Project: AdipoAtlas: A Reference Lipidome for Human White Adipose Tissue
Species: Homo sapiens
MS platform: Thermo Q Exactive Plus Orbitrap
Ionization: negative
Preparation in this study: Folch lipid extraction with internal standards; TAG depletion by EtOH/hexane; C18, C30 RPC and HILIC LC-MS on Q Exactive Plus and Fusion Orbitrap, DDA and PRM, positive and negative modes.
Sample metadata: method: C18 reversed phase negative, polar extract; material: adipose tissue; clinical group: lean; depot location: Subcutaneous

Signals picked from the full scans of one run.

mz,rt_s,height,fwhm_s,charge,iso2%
132.868,493,2.0e6,6,-,-
112.985,496,2.7e6,3,-,-
303.233,496,1.5e6,8,1,2
112.985,499,2.6e6,3,-,-
132.868,499,1.9e6,6,-,-
112.985,505,2.8e6,6,-,-
112.985,508,2.6e6,3,-,-
112.985,512,2.6e6,6,-,-
132.868,512,2.0e6,15,-,-
174.956,513,3.2e6,6,-,-
212.075,514,1.5e6,33,-,-
568.361,515,1.3e6,14,1,5
112.985,518,2.4e6,3,-,-
112.985,520,2.7e6,8,-,-
212.075,521,1.5e6,22,-,-
132.868,523,2.0e6,6,-,-
174.956,526,3.2e6,11,-,-
112.985,532,2.8e6,7,-,-
132.868,532,2.0e6,14,-,-
112.985,535,2.8e6,5,-,-
112.985,537,2.8e6,4,-,-
112.985,540,2.6e6,3,-,-
132.868,542,1.9e6,7,-,-
112.985,543,2.8e6,4,-,-
112.985,545,2.8e6,3,-,-
132.868,547,1.9e6,2,-,-
112.985,551,2.8e6,7,-,-
212.075,554,1.5e6,51,-,-
441.203,558,2.7e6,9,1,3
112.985,558,2.9e6,3,-,-
132.868,558,2.1e6,7,-,-
416.330,559,2.1e6,10,1,31
426.359,561,6.8e6,10,1,4
112.985,562,2.9e6,9,-,-
132.868,564,2.1e6,6,-,-
174.956,564,3.4e6,67,-,-
132.868,566,2.1e6,3,-,-
112.985,571,2.9e6,5,-,-
132.868,572,2.1e6,9,-,-
112.985,574,3.0e6,8,-,-
112.985,580,2.9e6,6,-,-
112.985,585,2.8e6,4,-,-
132.868,585,2.2e6,6,-,-
212.075,592,1.4e6,9,-,-
112.985,592,2.7e6,4,-,-
134.865,599,1.4e6,10,-,-
158.975,599,1.2e6,5,-,-
174.956,600,3.2e6,4,-,-
112.985,601,2.8e6,2,-,-
158.975,602,1.3e6,2,-,-
212.075,603,1.7e6,4,-,-
174.956,607,3.7e6,3,-,-
112.985,607,3.2e6,5,-,-
132.868,607,2.4e6,21,-,-
488.395,609,3.5e7,9,1,5
478.366,609,9.6e6,9,1,32
174.956,609,3.7e6,3,-,-
112.985,609,3.2e6,4,-,-
505.385,609,2.8e6,10,1,4
442.389,609,2.5e6,8,1,4
158.975,609,1.8e6,16,-,-
134.865,609,1.4e6,9,-,-
174.956,611,3.3e6,2,-,-
112.985,612,3.1e6,2,-,-
132.868,612,2.5e6,6,-,-
281.248,613,2.9e6,10,1,2
174.956,614,3.3e6,3,-,-
134.865,614,1.2e6,5,-,-
132.868,615,2.4e6,5,-,-
174.956,616,3.4e6,12,-,-
112.985,616,3.1e6,4,-,-
134.865,616,1.2e6,5,-,-
112.985,618,3.0e6,4,-,-
132.868,621,2.3e6,13,-,-
134.865,621,1.3e6,8,-,-
112.985,622,2.9e6,4,-,-
112.985,626,3.0e6,3,-,-
112.985,629,3.0e6,3,-,-
112.985,633,3.0e6,3,-,-
112.985,639,3.1e6,3,-,-
134.865,640,1.3e6,18,-,-
112.985,641,3.1e6,5,-,-
132.868,644,2.2e6,5,-,-
112.985,645,3.0e6,2,-,-
112.985,647,3.0e6,3,-,-
132.868,647,2.3e6,4,-,-
134.865,647,1.2e6,5,-,-
132.868,648,2.5e6,9,-,-
112.985,651,3.1e6,3,-,-
112.985,656,3.2e6,2,-,-
132.868,657,2.2e6,4,-,-
112.985,658,3.1e6,3,-,-
212.075,658,1.5e6,31,-,-
112.985,663,3.2e6,6,-,-
132.868,666,2.3e6,9,-,-
112.985,668,3.3e6,2,-,-
112.985,672,3.1e6,3,-,-
212.075,673,1.6e6,37,-,-
112.985,676,3.0e6,3,-,-
132.868,678,2.3e6,9,-,-
112.985,681,3.2e6,5,-,-
132.868,684,2.2e6,4,-,-
132.868,685,2.2e6,6,-,-
112.985,686,3.3e6,9,-,-
112.985,694,3.3e6,6,-,-
132.868,695,2.2e6,6,-,-
112.985,698,3.3e6,4,-,-
316.947,698,1.2e6,84,-,-
132.868,701,2.3e6,3,-,-
112.985,701,3.2e6,4,-,-
112.985,705,3.2e6,2,-,-
132.868,707,2.6e6,17,-,-
134.865,708,1.2e6,15,-,-
212.075,709,1.6e6,5,-,-
112.985,710,3.3e6,3,-,-
174.956,710,3.4e6,97,-,-
112.985,711,3.5e6,3,-,-
472.400,712,1.9e7,10,1,4
462.372,712,3.7e6,11,1,31
134.865,713,1.3e6,14,-,-
112.985,713,3.2e6,3,-,-
112.985,714,3.3e6,5,-,-
212.075,717,1.6e6,13,-,-
132.868,723,2.4e6,5,-,-
112.985,723,3.4e6,8,-,-
212.075,726,1.5e6,2,-,-
112.985,730,3.1e6,3,-,-
174.956,730,3.3e6,7,-,-
134.865,731,2.4e6,8,-,-
132.868,732,2.8e6,3,-,-
158.975,733,1.4e6,6,-,-
174.956,735,3.3e6,5,-,-
132.868,736,2.9e6,6,-,-
112.985,737,3.3e6,3,-,-
212.075,738,1.6e6,19,-,-
158.975,738,1.5e6,8,-,-
132.868,742,2.9e6,24,-,-
112.985,751,3.3e6,2,-,-
134.865,752,1.1e6,6,-,-
112.985,753,3.5e6,12,-,-
316.947,754,1.3e6,9,-,-
316.947,758,1.3e6,5,-,-
112.985,759,3.4e6,7,-,-
316.947,763,1.2e6,7,-,-
112.985,768,3.2e6,9,-,-
132.868,770,2.6e6,12,-,-
212.075,774,1.6e6,30,-,-
691.502,775,2.2e6,14,1,9
850.552,775,2.4e6,10,1,14
112.985,777,2.8e6,3,-,-
212.075,782,1.6e6,24,-,-
132.868,786,2.6e6,4,-,-
112.985,786,3.5e6,3,-,-
134.865,786,1.3e6,44,-,-
316.947,787,1.3e6,24,-,-
112.985,790,3.5e6,7,-,-
112.985,793,3.4e6,3,-,-
756.487,798,1.3e6,11,-,-
134.865,798,1.2e6,3,-,-
132.868,801,2.6e6,6,-,-
688.500,801,6.3e6,10,1,10
678.471,801,1.3e6,12,1,28
212.075,802,1.6e6,4,-,-
132.868,804,2.6e6,4,-,-
134.865,804,1.3e6,21,-,-
316.947,807,1.3e6,7,-,-
112.985,808,3.4e6,12,-,-
132.868,811,2.5e6,5,-,-
316.947,811,1.4e6,5,-,-
112.985,815,3.6e6,5,-,-
132.868,817,2.5e6,6,-,-
112.985,819,3.6e6,5,-,-
132.868,820,2.4e6,3,-,-
248.960,822,1.8e6,214,-,-
134.865,822,1.2e6,6,-,-
112.985,824,3.7e6,4,-,-
132.868,825,2.5e6,6,-,-
132.868,830,2.6e6,6,-,-
316.947,830,1.4e6,12,-,-
112.985,833,3.7e6,6,-,-
132.868,833,2.7e6,4,-,-
112.985,834,3.5e6,3,-,-
212.075,835,1.6e6,51,-,-
132.868,837,2.4e6,3,-,-
112.985,837,3.4e6,2,-,-
134.865,841,1.3e6,17,-,-
132.868,841,2.6e6,8,-,-
316.947,845,1.5e6,17,1,-
134.865,849,1.3e6,8,-,-
112.985,849,3.5e6,2,-,-
134.865,851,1.2e6,4,-,-
112.985,851,3.7e6,4,-,-
248.960,853,1.9e6,23,-,-
316.947,853,1.5e6,3,-,-
112.985,853,3.6e6,2,-,-
112.985,854,3.8e6,5,-,-
212.075,856,1.5e6,5,-,-
112.985,858,3.7e6,3,-,-
316.947,858,1.4e6,6,-,-
212.075,860,1.6e6,2,-,-
134.865,861,1.3e6,13,-,-
132.868,862,2.7e6,21,-,-
112.985,864,3.7e6,8,-,-
212.075,864,1.5e6,5,-,-
526.447,865,1.2e7,10,1,6
516.418,865,2.9e6,11,1,31
134.865,865,1.3e6,37,-,-
132.868,866,2.4e6,3,-,-
112.985,867,3.8e6,5,-,-
248.960,868,1.8e6,30,-,-
112.985,868,3.6e6,4,-,-
316.947,868,1.5e6,6,-,-
132.868,874,2.7e6,8,-,-
112.985,875,3.4e6,4,-,-
719.534,878,1.7e6,15,1,10
316.947,878,1.2e6,6,-,-
132.868,880,2.5e6,6,-,-
112.985,881,3.5e6,6,-,-
316.947,884,1.1e6,4,-,-
212.075,884,1.6e6,19,-,-
112.985,886,3.3e6,3,-,-
745.549,890,1.5e6,18,1,-
112.985,892,3.3e6,3,-,-
112.985,894,3.3e6,3,-,-
112.985,897,3.4e6,3,-,-
132.868,898,2.5e6,3,-,-
528.463,901,1.8e7,11,1,6
518.434,901,3.5e6,12,1,31
134.865,902,1.3e6,7,-,-
112.985,903,3.4e6,4,-,-
316.947,906,1.2e6,8,-,-
112.985,907,3.5e6,2,-,-
212.075,907,1.7e6,20,-,-
316.947,909,1.2e6,4,-,-
132.868,911,2.8e6,9,-,-
316.947,914,1.3e6,5,-,-
248.960,915,1.7e6,31,-,-
112.985,916,3.7e6,4,-,-
132.868,916,3.2e6,8,-,-
134.865,916,1.9e6,56,-,-
112.985,917,3.8e6,11,-,-
248.960,918,1.8e6,12,-,-
316.947,918,1.4e6,6,-,-
212.075,923,1.7e6,23,-,-
132.868,924,2.4e6,12,-,-
316.947,926,1.2e6,5,-,-
112.985,927,3.2e6,3,-,-
112.985,928,3.5e6,5,-,-
733.549,930,1.2e6,15,1,11
248.960,933,1.4e6,6,-,-
112.985,934,3.4e6,9,-,-
316.947,934,1.1e6,10,-,-
212.075,935,1.5e6,3,-,-
132.868,935,2.3e6,3,-,-
212.075,941,1.6e6,3,-,-
132.868,945,2.4e6,3,-,-
112.985,948,3.7e6,2,-,-
316.947,949,1.4e6,5,-,-
212.075,950,1.6e6,9,-,-
132.868,951,3.1e6,10,-,-
112.985,952,4.2e6,2,-,-
112.985,953,4.3e6,2,-,-
316.947,953,1.4e6,14,-,-
132.868,955,3.0e6,3,-,-
212.075,956,1.7e6,3,-,-
132.868,957,2.9e6,2,-,-
134.865,962,1.5e6,6,-,-
554.478,962,1.5e6,11,1,7
248.960,964,1.9e6,21,1,2
212.075,964,1.7e6,10,-,-
242.943,964,1.5e6,354,-,-
174.956,965,3.8e6,229,1,-
112.985,965,5.6e6,15,1,2
740.546,965,3.1e6,16,-,-
158.978,965,1.7e6,6,1,14
741.549,967,1.4e6,16,-,-
134.865,967,1.2e6,11,-,-
580.494,971,4.8e6,9,1,7
112.985,971,3.4e6,2,-,-
773.533,971,2.8e6,8,1,11
747.565,972,1.4e7,18,1,11
112.985,973,3.0e6,2,-,-
212.075,975,1.7e6,8,-,-
764.522,976,1.3e6,10,1,12
132.868,978,1.9e6,6,-,-
815.552,979,1.5e6,19,1,11
112.985,979,2.0e6,15,-,-
212.075,979,1.7e6,3,-,-
132.868,980,1.8e6,2,-,-
132.868,981,2.0e6,7,-,-
212.075,982,1.6e6,4,-,-
782.637,984,1.4e6,14,-,-
132.868,985,1.3e6,4,-,-
776.544,989,4.2e6,13,-,-
174.956,989,1.5e6,7,-,-
212.075,989,1.7e6,6,-,-
777.547,991,1.9e6,13,-,-
112.985,992,1.4e6,9,-,-
826.559,993,6.4e6,13,1,-
132.868,993,1.2e6,4,-,-
212.075,995,1.7e6,5,-,-
174.956,995,1.5e6,3,-,-
852.575,997,1.4e6,15,1,16
112.985,998,1.5e6,9,-,-
174.956,1000,1.5e6,6,-,-
600.520,1003,1.2e7,9,1,8
212.075,1006,1.7e6,3,-,-
802.559,1008,1.3e7,14,1,13
828.575,1008,2.4e6,15,1,14
174.956,1008,1.3e6,2,-,-
749.580,1008,1.3e6,13,1,-
174.956,1011,1.4e6,2,-,-
112.985,1014,1.7e6,3,-,-
174.956,1014,1.6e6,3,-,-
132.868,1017,1.3e6,8,-,-
112.985,1018,1.8e6,4,-,-
174.956,1018,1.6e6,4,-,-
132.868,1019,1.2e6,11,-,-
112.985,1019,1.9e6,4,-,-
112.985,1022,1.6e6,5,-,-
174.956,1026,1.5e6,6,-,-
212.075,1026,1.7e6,19,-,-
797.603,1028,6.3e6,14,1,12
112.985,1028,1.4e6,2,-,-
810.565,1032,3.2e6,13,1,14
174.956,1032,1.5e6,2,-,-
174.956,1036,1.6e6,5,-,-
132.868,1037,1.3e6,3,-,-
112.985,1038,1.9e6,4,-,-
112.985,1039,1.8e6,3,-,-
132.868,1039,1.4e6,6,-,-
112.985,1042,1.7e6,2,-,-
132.868,1042,1.5e6,3,-,-
112.985,1043,1.7e6,2,-,-
212.075,1043,1.6e6,8,-,-
722.512,1044,4.6e6,11,1,-
748.528,1044,2.1e6,12,1,-
174.956,1044,1.6e6,5,-,-
132.868,1045,1.4e6,3,-,-
174.956,1048,1.6e6,2,-,-
112.985,1049,1.9e6,8,-,-
582.510,1050,5.7e6,10,1,8
786.565,1050,3.2e6,16,1,12
812.580,1050,1.3e6,16,1,14
174.956,1055,1.9e6,7,-,-
112.985,1057,2.2e6,9,-,-
174.956,1057,1.9e6,4,-,-
132.868,1057,1.5e6,11,-,-
698.512,1057,1.2e6,10,1,-
132.868,1059,1.6e6,9,-,-
613.524,1060,3.7e6,11,1,3
112.985,1060,2.0e6,3,-,-
212.075,1060,1.7e6,9,-,-
566.514,1060,1.2e6,11,1,8
612.520,1062,9.8e6,11,-,-
212.075,1067,1.5e6,2,-,-
112.985,1068,1.2e6,6,-,-
804.575,1069,1.5e7,14,1,13
778.559,1069,4.2e6,12,1,12
775.596,1069,2.3e6,11,1,12
212.075,1070,1.8e6,3,-,-
174.956,1073,1.3e6,3,-,-
174.956,1076,1.3e6,3,-,-
112.985,1078,1.3e6,5,-,-
212.075,1079,1.7e6,8,-,-
854.590,1081,3.4e6,13,1,15
174.956,1083,1.6e6,7,-,-
174.956,1088,1.7e6,4,-,-
112.985,1089,2.0e6,4,-,-
132.868,1089,1.2e6,7,-,-
212.075,1090,1.6e6,3,-,-
174.956,1093,1.8e6,5,-,-
212.075,1093,1.8e6,7,-,-
830.591,1095,4.6e6,17,1,14
112.985,1095,2.1e6,2,-,-
112.985,1096,2.2e6,2,-,-
174.956,1097,2.0e6,4,-,-
132.868,1102,2.0e6,3,-,-
132.868,1104,2.1e6,6,-,-
112.985,1105,3.0e6,10,-,-
212.075,1106,1.5e6,4,-,-
134.865,1106,1.2e6,11,-,-
212.075,1107,1.6e6,5,-,-
174.956,1109,2.4e6,14,-,-
132.868,1109,2.1e6,4,-,-
112.985,1111,2.7e6,3,-,-
112.985,1112,2.9e6,12,-,-
132.868,1114,1.6e6,4,-,-
788.580,1115,1.6e6,17,1,12
212.075,1116,1.6e6,6,-,-
700.528,1119,1.2e6,12,-,-
132.868,1121,2.0e6,6,-,-
750.543,1123,3.4e6,10,1,12
174.956,1125,2.3e6,15,-,-
112.985,1126,2.7e6,5,-,-
112.985,1128,2.8e6,3,-,-
112.985,1128,2.9e6,3,-,-
212.075,1129,1.6e6,15,-,-
132.868,1130,2.2e6,6,-,-
134.865,1130,1.2e6,23,-,-
